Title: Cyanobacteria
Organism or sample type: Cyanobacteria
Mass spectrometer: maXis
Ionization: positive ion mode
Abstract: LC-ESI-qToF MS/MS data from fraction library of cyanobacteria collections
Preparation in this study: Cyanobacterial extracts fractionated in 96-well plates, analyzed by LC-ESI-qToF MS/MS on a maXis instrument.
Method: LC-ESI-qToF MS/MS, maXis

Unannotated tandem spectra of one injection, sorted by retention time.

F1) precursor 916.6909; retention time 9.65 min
mz, height
226.950, 14
466.532, 26
494.563, 14
495.346, 14
508.550, 13
535.377, 16
557.370, 100
558.379, 30
559.377, 12
634.353, 12

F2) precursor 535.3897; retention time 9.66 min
mz, height
150.094, 8
221.115, 5
288.226, 6
363.215, 11
398.255, 5
417.301, 9
465.303, 6
492.341, 8
533.363, 10
535.386, 100

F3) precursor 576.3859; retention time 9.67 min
mz, height
149.052, 10
471.906, 11
535.381, 12
573.347, 22
573.398, 25
573.443, 22
573.904, 15
574.327, 13
574.407, 19
576.384, 100

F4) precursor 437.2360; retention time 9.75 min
mz, height
111.119, 10
253.192, 11
255.213, 13
289.213, 12
399.324, 100
400.328, 21
417.335, 11
434.282, 11
435.327, 12
437.233, 71

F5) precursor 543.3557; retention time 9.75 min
mz, height
172.998, 7
184.887, 6
283.266, 6
287.123, 7
314.155, 6
477.760, 6
540.261, 9
541.263, 6
541.371, 21
543.354, 100

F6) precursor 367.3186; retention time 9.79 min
mz, height
127.049, 5
142.941, 5
145.097, 6
183.116, 5
197.242, 6
326.336, 11
347.135, 5
365.161, 7
365.817, 6
367.319, 100

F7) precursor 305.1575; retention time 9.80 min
mz, height
178.870, 7
207.116, 7
283.162, 6
303.102, 12
303.144, 7
303.187, 6
303.248, 10
303.286, 6
305.158, 100

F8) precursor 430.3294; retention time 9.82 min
mz, height
158.965, 7
187.065, 7
226.951, 12
261.134, 7
313.204, 7
362.191, 7
411.359, 9
427.359, 21
428.372, 17
430.327, 100

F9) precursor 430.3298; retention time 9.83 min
mz, height
133.101, 3
158.964, 4
226.952, 17
228.951, 4
311.289, 4
409.351, 4
415.248, 3
427.358, 14
428.361, 11
430.330, 100

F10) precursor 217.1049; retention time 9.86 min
mz, height
199.136, 8
215.087, 6
215.123, 16
217.105, 100

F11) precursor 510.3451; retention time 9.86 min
mz, height
158.960, 8
412.282, 9
467.359, 8
499.361, 11
507.329, 18
507.837, 10
508.318, 12
508.407, 11
508.541, 56
510.341, 100

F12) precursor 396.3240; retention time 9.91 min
mz, height
185.135, 5
189.125, 5
197.129, 6
211.148, 7
253.196, 5
329.241, 14
330.243, 5
379.338, 7
394.203, 12
396.323, 100

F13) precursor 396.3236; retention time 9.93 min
mz, height
123.115, 6
171.130, 7
199.148, 13
213.161, 9
225.162, 7
329.236, 8
379.336, 14
380.337, 6
393.204, 11
396.324, 100

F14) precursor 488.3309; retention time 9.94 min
mz, height
190.968, 11
199.145, 12
272.092, 11
288.710, 12
395.240, 12
477.326, 22
485.289, 34
485.372, 16
486.299, 20
488.331, 100

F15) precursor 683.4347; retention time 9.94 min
mz, height
176.996, 15
188.114, 13
226.957, 20
403.109, 25
463.296, 13
481.935, 13
613.343, 18
681.412, 25
681.471, 25
683.431, 100

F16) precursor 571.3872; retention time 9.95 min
mz, height
175.037, 3
179.072, 3
227.952, 4
243.153, 3
295.102, 3
311.301, 3
437.207, 4
569.313, 18
569.385, 6
571.386, 100

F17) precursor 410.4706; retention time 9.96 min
mz, height
105.076, 7
133.111, 9
175.156, 9
183.121, 8
185.143, 9
186.223, 7
371.168, 7
394.363, 9
408.765, 8
410.471, 100

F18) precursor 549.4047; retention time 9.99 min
mz, height
264.107, 10
315.136, 13
354.316, 11
379.212, 10
481.266, 10
486.371, 10
526.786, 10
531.354, 10
547.398, 11
549.403, 100

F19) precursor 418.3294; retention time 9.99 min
mz, height
96.092, 5
114.985, 4
167.072, 5
167.111, 5
216.120, 4
217.084, 4
242.195, 4
295.112, 4
355.343, 4
418.327, 100

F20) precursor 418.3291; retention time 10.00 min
mz, height
216.931, 8
234.238, 8
273.255, 8
317.826, 10
349.186, 11
362.286, 11
365.320, 22
383.329, 21
401.335, 13
418.330, 100

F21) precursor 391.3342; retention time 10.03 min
mz, height
105.068, 43
137.130, 53
151.134, 58
158.099, 43
167.038, 61
289.180, 43
353.174, 60
389.178, 82
389.244, 68
389.308, 100

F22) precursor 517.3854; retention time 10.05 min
mz, height
147.067, 7
194.100, 7
249.912, 7
285.194, 9
289.190, 7
319.183, 7
514.802, 7
515.355, 12
515.437, 8
517.385, 100

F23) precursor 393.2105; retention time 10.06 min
mz, height
181.158, 7
250.187, 8
309.273, 8
350.293, 8
353.290, 7
354.735, 7
391.206, 12
391.278, 12
391.326, 10
393.209, 100

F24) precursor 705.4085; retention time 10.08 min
mz, height
158.966, 13
226.950, 15
381.330, 9
401.229, 10
409.098, 12
427.108, 34
428.115, 17
430.917, 21
703.492, 10
705.405, 100

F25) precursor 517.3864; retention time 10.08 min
mz, height
192.062, 4
263.215, 4
321.173, 4
397.344, 6
457.802, 4
473.109, 6
509.840, 4
515.353, 6
515.368, 6
517.384, 100

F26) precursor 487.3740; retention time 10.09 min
mz, height
141.915, 11
212.052, 11
418.322, 18
443.315, 11
468.206, 12
484.894, 11
485.286, 20
485.361, 24
485.789, 17
487.374, 100

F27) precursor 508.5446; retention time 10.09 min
mz, height
256.263, 18
284.298, 13
429.379, 10
441.302, 9
465.324, 9
466.332, 10
471.105, 9
505.345, 15
506.405, 13
508.545, 100

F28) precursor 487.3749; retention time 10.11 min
mz, height
135.118, 11
137.095, 9
180.118, 9
225.116, 9
226.947, 9
332.671, 11
429.403, 10
485.317, 10
485.376, 22
487.373, 100

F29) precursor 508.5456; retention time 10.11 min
mz, height
258.274, 10
303.099, 13
439.152, 10
450.795, 11
465.329, 12
467.354, 21
505.354, 12
505.513, 11
506.563, 17
508.543, 100

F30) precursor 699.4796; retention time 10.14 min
mz, height
226.951, 13
311.292, 15
405.129, 17
423.105, 15
430.913, 21
528.408, 17
613.438, 28
697.367, 14
697.405, 16
699.480, 100

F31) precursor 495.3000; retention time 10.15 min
mz, height
166.093, 1
226.950, 4
270.315, 1
362.927, 2
448.321, 1
473.321, 2
492.790, 1
493.218, 1
493.385, 1
495.299, 100

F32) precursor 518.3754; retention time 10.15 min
mz, height
235.168, 16
249.066, 25
305.129, 57
361.190, 80
362.195, 31
417.256, 32
473.315, 100
474.323, 51
475.312, 17
518.380, 22

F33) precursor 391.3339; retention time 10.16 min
mz, height
149.022, 100
150.027, 16
157.100, 16
167.033, 19
296.686, 13
349.969, 11
388.365, 14
389.101, 15
389.264, 23
391.336, 100

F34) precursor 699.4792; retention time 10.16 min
mz, height
158.966, 12
202.016, 11
226.946, 14
430.916, 13
498.904, 17
613.442, 40
614.437, 10
697.414, 14
697.518, 18
699.476, 100

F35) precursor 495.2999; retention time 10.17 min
mz, height
226.953, 2
227.130, 1
242.287, 1
362.931, 1
489.302, 1
492.545, 2
493.312, 1
493.372, 1
493.553, 1
495.299, 100

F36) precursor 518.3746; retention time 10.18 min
mz, height
249.067, 13
305.129, 40
306.126, 15
361.193, 54
362.194, 20
417.254, 14
418.264, 11
473.317, 100
474.318, 43
518.372, 17

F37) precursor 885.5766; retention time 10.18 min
mz, height
301.136, 5
413.267, 39
414.270, 17
494.564, 30
495.298, 100
495.571, 11
496.302, 22
497.305, 6
883.560, 5
885.568, 9

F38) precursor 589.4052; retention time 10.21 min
mz, height
161.138, 10
195.099, 8
252.914, 9
291.242, 8
401.297, 11
503.306, 8
507.343, 9
587.413, 20
587.474, 8
589.406, 100

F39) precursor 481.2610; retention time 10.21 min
mz, height
123.122, 8
208.947, 8
348.955, 8
393.305, 14
413.269, 19
414.269, 13
478.457, 8
479.257, 12
479.365, 19
481.261, 100

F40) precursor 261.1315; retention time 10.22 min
mz, height
131.164, 6
259.087, 10
259.111, 11
259.222, 6
261.132, 100

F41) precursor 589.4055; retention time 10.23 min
mz, height
139.118, 7
269.072, 6
298.187, 7
331.204, 10
341.189, 6
451.376, 12
503.304, 11
540.142, 8
587.427, 12
589.408, 100

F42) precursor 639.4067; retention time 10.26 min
mz, height
145.107, 11
300.976, 14
326.027, 13
483.392, 12
569.316, 17
636.425, 14
637.303, 16
637.408, 13
637.444, 15
639.406, 100

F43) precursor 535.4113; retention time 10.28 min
mz, height
218.011, 11
258.165, 11
279.173, 100
280.171, 11
318.790, 10
532.357, 11
532.396, 13
533.375, 25
533.451, 11
535.412, 54

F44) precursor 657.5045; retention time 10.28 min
mz, height
145.064, 13
163.010, 11
261.169, 11
287.238, 13
588.374, 15
654.511, 13
654.601, 11
655.451, 15
655.601, 13
657.503, 100

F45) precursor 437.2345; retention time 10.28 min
mz, height
97.101, 13
177.179, 10
269.313, 11
391.318, 14
407.334, 12
434.279, 10
434.337, 15
435.294, 11
435.341, 23
437.235, 100

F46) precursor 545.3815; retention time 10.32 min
mz, height
270.084, 8
317.216, 8
373.237, 8
481.278, 13
496.334, 8
499.344, 9
542.270, 8
543.278, 17
543.396, 11
545.380, 100

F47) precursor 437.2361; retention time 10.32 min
mz, height
149.026, 9
166.068, 8
260.957, 8
307.230, 11
358.109, 8
423.322, 7
434.276, 12
435.281, 12
435.348, 11
437.236, 100

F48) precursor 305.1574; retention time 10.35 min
mz, height
242.161, 5
266.197, 6
303.105, 4
303.143, 15
305.159, 100

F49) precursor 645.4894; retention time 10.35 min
mz, height
136.079, 12
319.226, 11
362.930, 19
371.091, 14
441.900, 11
642.416, 23
643.354, 12
643.412, 21
643.461, 14
645.491, 100

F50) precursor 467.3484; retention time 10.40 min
mz, height
163.109, 33
227.154, 33
234.155, 33
265.957, 54
427.283, 100
427.350, 43
464.298, 45
465.358, 37
465.741, 38
467.348, 91

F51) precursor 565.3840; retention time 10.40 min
mz, height
159.131, 12
226.949, 22
294.940, 24
305.184, 10
331.225, 14
362.922, 40
562.600, 12
563.380, 11
563.427, 19
565.387, 100

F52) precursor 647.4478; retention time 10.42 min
mz, height
226.956, 6
313.181, 7
313.282, 6
335.180, 11
336.185, 10
391.205, 14
395.173, 8
399.278, 6
645.482, 20
647.450, 100

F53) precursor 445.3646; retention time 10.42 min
mz, height
175.111, 20
226.947, 22
243.938, 21
401.341, 24
427.356, 38
428.365, 21
442.270, 20
443.305, 22
443.341, 27
445.362, 100

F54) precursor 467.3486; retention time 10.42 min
mz, height
198.149, 20
231.208, 19
395.178, 19
422.369, 40
423.413, 21
427.276, 76
452.391, 27
465.270, 20
465.360, 25
467.351, 100

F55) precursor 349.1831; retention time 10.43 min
mz, height
145.052, 7
147.120, 6
170.095, 7
277.181, 6
311.196, 10
347.142, 8
347.165, 6
347.259, 9
347.328, 7
349.182, 100

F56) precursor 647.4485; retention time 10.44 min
mz, height
226.950, 6
335.182, 13
336.187, 4
373.188, 4
391.209, 3
643.459, 3
644.410, 5
645.430, 4
645.484, 12
647.449, 100

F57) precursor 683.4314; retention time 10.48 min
mz, height
226.963, 14
309.082, 13
311.101, 14
343.224, 15
355.088, 16
405.131, 30
406.134, 10
681.327, 13
681.427, 18
683.431, 100

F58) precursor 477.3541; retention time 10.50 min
mz, height
151.144, 18
259.170, 19
298.010, 21
474.101, 19
474.366, 23
474.828, 21
475.154, 20
475.319, 54
475.367, 36
477.353, 100

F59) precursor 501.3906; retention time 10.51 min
mz, height
158.964, 4
226.951, 13
249.109, 2
320.863, 2
362.923, 2
388.858, 2
437.236, 2
498.379, 3
499.377, 6
501.391, 100

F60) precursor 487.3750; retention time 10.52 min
mz, height
231.129, 9
319.134, 8
431.268, 10
449.342, 9
484.339, 9
484.478, 9
485.285, 41
485.359, 81
485.789, 16
487.372, 100

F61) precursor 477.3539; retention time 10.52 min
mz, height
123.117, 24
209.151, 21
228.268, 20
304.819, 22
385.100, 20
437.339, 30
441.297, 24
475.262, 22
475.374, 55
477.355, 100

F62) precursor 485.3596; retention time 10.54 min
mz, height
158.963, 10
166.101, 8
239.126, 9
263.079, 17
419.236, 9
431.272, 18
441.289, 11
482.263, 14
483.269, 15
485.360, 100

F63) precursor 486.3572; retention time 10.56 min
mz, height
188.139, 12
208.058, 83
209.061, 18
319.141, 13
442.302, 17
483.265, 13
483.364, 21
484.381, 12
484.425, 18
486.358, 100

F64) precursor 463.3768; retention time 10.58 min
mz, height
226.949, 99
257.127, 64
293.169, 68
319.308, 64
371.234, 84
389.212, 64
425.336, 96
430.382, 70
461.246, 71
461.319, 100

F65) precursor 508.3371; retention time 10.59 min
mz, height
226.956, 10
230.040, 35
256.264, 14
437.236, 9
438.236, 9
463.375, 11
469.368, 9
505.400, 10
506.343, 18
508.338, 100

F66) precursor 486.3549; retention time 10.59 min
mz, height
173.020, 11
208.060, 100
261.130, 10
402.334, 11
442.304, 14
443.325, 12
451.389, 10
455.316, 12
456.276, 10
486.359, 64

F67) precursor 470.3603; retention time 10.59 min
mz, height
122.102, 5
127.075, 5
192.064, 59
345.145, 5
440.360, 5
467.542, 21
468.344, 9
468.539, 7
468.737, 6
470.361, 100

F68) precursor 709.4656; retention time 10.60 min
mz, height
230.039, 25
349.199, 25
405.221, 11
427.109, 13
508.342, 17
541.388, 14
576.319, 16
644.314, 28
707.498, 20
709.469, 100

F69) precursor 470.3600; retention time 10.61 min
mz, height
116.052, 11
172.116, 11
184.887, 7
192.064, 100
193.065, 15
289.093, 7
467.540, 10
468.229, 8
468.386, 10
470.362, 97

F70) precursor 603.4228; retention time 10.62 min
mz, height
135.081, 11
173.019, 8
226.949, 8
430.919, 12
477.288, 9
570.436, 8
577.390, 9
601.359, 17
601.456, 16
603.427, 100

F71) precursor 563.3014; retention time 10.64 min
mz, height
226.953, 8
331.225, 7
362.925, 12
430.914, 5
434.243, 3
435.254, 3
535.304, 5
561.292, 4
561.399, 5
563.301, 100

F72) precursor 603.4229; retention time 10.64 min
mz, height
109.110, 13
125.132, 10
218.164, 12
286.106, 13
311.196, 11
536.407, 11
600.459, 17
601.409, 18
601.450, 20
603.419, 100

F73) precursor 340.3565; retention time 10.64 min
mz, height
150.136, 5
197.041, 5
215.179, 6
233.119, 5
245.046, 5
263.245, 7
338.112, 5
338.236, 5
338.335, 5
340.357, 100

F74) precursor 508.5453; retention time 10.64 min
mz, height
133.091, 9
226.953, 12
243.137, 10
256.266, 21
428.233, 8
441.301, 23
505.317, 8
505.415, 12
506.574, 14
508.548, 100

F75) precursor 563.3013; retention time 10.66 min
mz, height
158.962, 5
226.950, 11
331.223, 13
362.928, 6
435.251, 6
461.235, 9
535.308, 6
561.327, 6
561.392, 11
563.300, 100

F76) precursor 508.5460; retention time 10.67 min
mz, height
203.185, 8
256.298, 8
270.316, 8
326.336, 11
437.248, 8
439.143, 9
441.295, 34
442.305, 10
477.342, 9
508.546, 100

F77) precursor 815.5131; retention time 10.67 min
mz, height
132.982, 11
133.099, 12
226.947, 16
315.157, 15
401.946, 17
405.208, 11
430.909, 16
480.556, 20
610.367, 13
815.507, 100

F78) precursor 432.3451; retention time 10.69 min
mz, height
158.963, 21
226.951, 67
227.033, 7
227.964, 6
259.243, 7
352.296, 7
412.381, 10
429.294, 7
430.380, 10
432.345, 100

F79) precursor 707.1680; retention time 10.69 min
mz, height
182.112, 12
226.949, 27
430.915, 14
431.911, 13
448.124, 13
640.501, 16
687.110, 13
703.459, 12
705.499, 22
707.165, 100

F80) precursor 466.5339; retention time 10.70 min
mz, height
200.122, 9
225.050, 9
293.178, 11
423.322, 10
425.301, 8
445.277, 8
463.298, 16
463.378, 9
464.428, 8
466.533, 100

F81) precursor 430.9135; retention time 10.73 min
mz, height
90.977, 8
158.964, 21
226.951, 100
227.952, 8
228.952, 7
362.939, 7
415.250, 9
428.365, 10
429.172, 10
429.323, 23

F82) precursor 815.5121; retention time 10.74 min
mz, height
158.963, 16
200.949, 12
215.165, 11
226.955, 25
265.963, 12
320.863, 12
337.856, 12
378.232, 12
813.580, 13
815.512, 100

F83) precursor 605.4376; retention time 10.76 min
mz, height
180.195, 6
268.970, 6
430.912, 6
469.914, 7
595.889, 6
602.441, 8
603.357, 6
603.423, 15
603.492, 6
605.435, 100

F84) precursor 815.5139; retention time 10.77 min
mz, height
193.119, 11
326.070, 12
363.942, 11
397.243, 11
413.275, 13
441.302, 11
811.561, 12
813.501, 26
813.599, 13
815.516, 100

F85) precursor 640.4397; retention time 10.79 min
mz, height
158.968, 16
226.951, 26
240.026, 15
521.106, 17
569.310, 17
637.409, 25
637.483, 18
638.457, 16
638.513, 18
640.442, 100

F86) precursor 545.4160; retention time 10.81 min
mz, height
130.161, 6
209.041, 3
353.271, 3
441.295, 3
481.260, 6
482.262, 3
512.317, 3
542.440, 4
543.398, 12
545.416, 100

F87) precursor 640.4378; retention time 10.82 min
mz, height
215.147, 14
226.950, 16
496.777, 14
501.388, 16
637.382, 23
637.517, 17
638.456, 15
638.490, 19
640.428, 44
640.443, 100

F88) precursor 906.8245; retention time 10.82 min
mz, height
226.952, 100
362.919, 26
441.297, 18
491.372, 15
492.376, 17
494.558, 17
702.866, 24
770.843, 22
903.580, 28
904.565, 32

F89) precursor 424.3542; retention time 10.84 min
mz, height
107.086, 8
117.058, 6
129.159, 7
141.092, 6
145.100, 6
275.081, 6
327.153, 7
337.129, 7
422.227, 6
424.355, 100

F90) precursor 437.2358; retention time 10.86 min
mz, height
169.103, 7
179.108, 8
199.128, 9
250.093, 7
323.253, 8
376.903, 8
434.343, 52
435.260, 8
435.344, 36
437.236, 100

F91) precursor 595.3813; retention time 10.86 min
mz, height
207.136, 12
226.954, 11
262.120, 11
323.926, 12
362.929, 16
371.257, 11
525.291, 21
592.396, 13
593.407, 22
595.381, 100

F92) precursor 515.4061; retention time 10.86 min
mz, height
123.122, 11
226.955, 11
342.223, 13
363.196, 11
477.316, 13
511.473, 12
512.813, 17
513.312, 13
513.408, 23
515.407, 100

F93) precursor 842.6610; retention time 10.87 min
mz, height
226.952, 40
424.356, 37
425.357, 15
438.513, 16
441.297, 100
442.301, 49
443.307, 11
501.394, 20
506.328, 20
839.604, 11

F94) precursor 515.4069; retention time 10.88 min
mz, height
147.106, 9
171.038, 8
327.230, 16
349.181, 8
359.161, 9
362.938, 10
387.197, 10
512.817, 8
513.392, 20
515.405, 100

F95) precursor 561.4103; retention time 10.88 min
mz, height
268.967, 10
309.188, 9
457.278, 9
469.303, 9
515.326, 14
558.455, 13
559.422, 19
559.469, 12
559.516, 23
561.410, 100

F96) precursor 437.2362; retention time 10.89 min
mz, height
105.068, 7
179.104, 7
186.124, 7
233.900, 7
242.281, 7
434.208, 8
434.291, 8
434.339, 19
435.344, 28
437.235, 100

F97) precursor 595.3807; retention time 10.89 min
mz, height
175.145, 6
243.123, 7
294.927, 9
337.220, 9
525.281, 11
526.291, 8
527.293, 7
571.722, 7
592.463, 6
595.381, 100

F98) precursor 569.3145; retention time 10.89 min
mz, height
158.965, 45
226.950, 28
362.924, 36
430.915, 15
436.941, 11
501.392, 22
506.330, 11
530.530, 12
566.423, 11
569.313, 100

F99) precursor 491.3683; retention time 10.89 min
mz, height
130.159, 18
166.835, 20
301.093, 18
305.150, 17
336.928, 16
365.147, 17
449.341, 21
488.330, 29
489.333, 32
491.370, 100

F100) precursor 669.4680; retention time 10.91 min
mz, height
234.156, 10
294.945, 8
313.271, 10
318.889, 9
327.092, 10
357.203, 15
413.231, 9
501.417, 8
667.657, 9
669.470, 100
